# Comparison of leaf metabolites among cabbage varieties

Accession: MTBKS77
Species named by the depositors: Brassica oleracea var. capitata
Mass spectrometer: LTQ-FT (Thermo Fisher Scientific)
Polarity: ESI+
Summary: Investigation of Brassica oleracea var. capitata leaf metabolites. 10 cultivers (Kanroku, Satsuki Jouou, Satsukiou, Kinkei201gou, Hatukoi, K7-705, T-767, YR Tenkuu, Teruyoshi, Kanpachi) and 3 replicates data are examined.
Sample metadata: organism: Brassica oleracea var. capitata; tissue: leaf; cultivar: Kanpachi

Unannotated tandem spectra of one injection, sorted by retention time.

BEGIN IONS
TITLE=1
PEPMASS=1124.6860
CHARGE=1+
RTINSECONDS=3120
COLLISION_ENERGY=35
994.5835 6
995.6256 8
1037.6819 3
1038.6210 4
1065.6278 75
1066.6230 100
1095.5155 2
1096.5959 3
1105.6473 16
1106.6293 25
END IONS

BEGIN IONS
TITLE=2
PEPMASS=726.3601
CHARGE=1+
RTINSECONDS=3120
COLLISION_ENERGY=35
595.5873 22
596.4985 100
609.2264 34
613.4777 66
614.5927 21
627.3505 16
689.3106 17
695.5489 26
707.6697 67
708.4800 57
END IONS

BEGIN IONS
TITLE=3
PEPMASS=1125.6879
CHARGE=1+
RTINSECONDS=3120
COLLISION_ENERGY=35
995.6198 7
996.6979 6
1039.6782 4
1065.7533 7
1066.7007 99
1067.6155 100
1096.7102 4
1097.6482 3
1106.6240 17
1107.6683 29
END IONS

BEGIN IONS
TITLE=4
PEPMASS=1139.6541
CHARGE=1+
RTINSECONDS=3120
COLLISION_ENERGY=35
914.4847 1
1010.6315 4
1053.4991 2
1081.5521 100
1082.5276 2
1111.7146 3
1120.9785 2
1121.6311 34
END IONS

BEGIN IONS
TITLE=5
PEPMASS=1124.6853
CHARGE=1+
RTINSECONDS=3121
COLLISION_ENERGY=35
994.5814 7
995.6108 7
1037.7201 3
1038.6978 4
1065.6495 100
1066.6556 98
1095.7097 4
1096.8190 3
1105.6948 22
1106.6687 25
END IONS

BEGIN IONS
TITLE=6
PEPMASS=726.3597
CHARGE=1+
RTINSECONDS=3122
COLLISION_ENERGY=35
557.5309 25
595.6270 21
596.5250 52
609.2223 36
613.4128 100
614.3528 39
622.2841 17
627.5854 25
707.4824 65
708.2988 41
END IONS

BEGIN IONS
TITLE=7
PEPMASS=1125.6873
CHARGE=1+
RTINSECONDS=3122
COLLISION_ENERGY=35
995.6840 6
996.5824 6
1039.6907 3
1066.1542 23
1066.8506 100
1067.7202 75
1096.7039 3
1097.7058 4
1106.6616 23
1107.6755 22
END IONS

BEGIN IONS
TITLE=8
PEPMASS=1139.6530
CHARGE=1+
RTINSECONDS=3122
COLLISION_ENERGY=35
914.5725 2
1010.6763 4
1053.5574 2
1081.6085 100
1082.5897 1
1111.5428 3
1121.6372 38
END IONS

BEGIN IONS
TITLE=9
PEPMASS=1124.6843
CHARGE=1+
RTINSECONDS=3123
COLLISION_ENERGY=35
994.5957 8
995.6840 6
1037.6608 4
1038.6758 4
1065.6370 94
1066.6140 100
1095.6002 3
1096.6956 4
1105.6316 21
1106.6382 27
END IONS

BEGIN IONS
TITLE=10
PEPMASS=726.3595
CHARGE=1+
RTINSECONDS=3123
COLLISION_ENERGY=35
335.1002 23
389.4571 20
457.4312 14
470.2280 16
596.2570 29
613.3829 75
614.3972 31
664.3806 22
707.3600 100
708.4795 87
END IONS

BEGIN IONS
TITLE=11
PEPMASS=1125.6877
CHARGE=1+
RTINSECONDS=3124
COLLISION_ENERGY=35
995.6117 4
996.6696 7
1038.7317 3
1039.7672 4
1066.0306 12
1066.8400 61
1067.6934 100
1097.5728 2
1106.8347 15
1107.7343 33
END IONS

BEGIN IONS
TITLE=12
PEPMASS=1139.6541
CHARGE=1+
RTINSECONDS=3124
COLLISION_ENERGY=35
879.4562 1
914.5515 1
1010.4915 5
1053.7056 3
1081.5801 100
1082.5193 2
1111.7040 3
1121.6152 43
END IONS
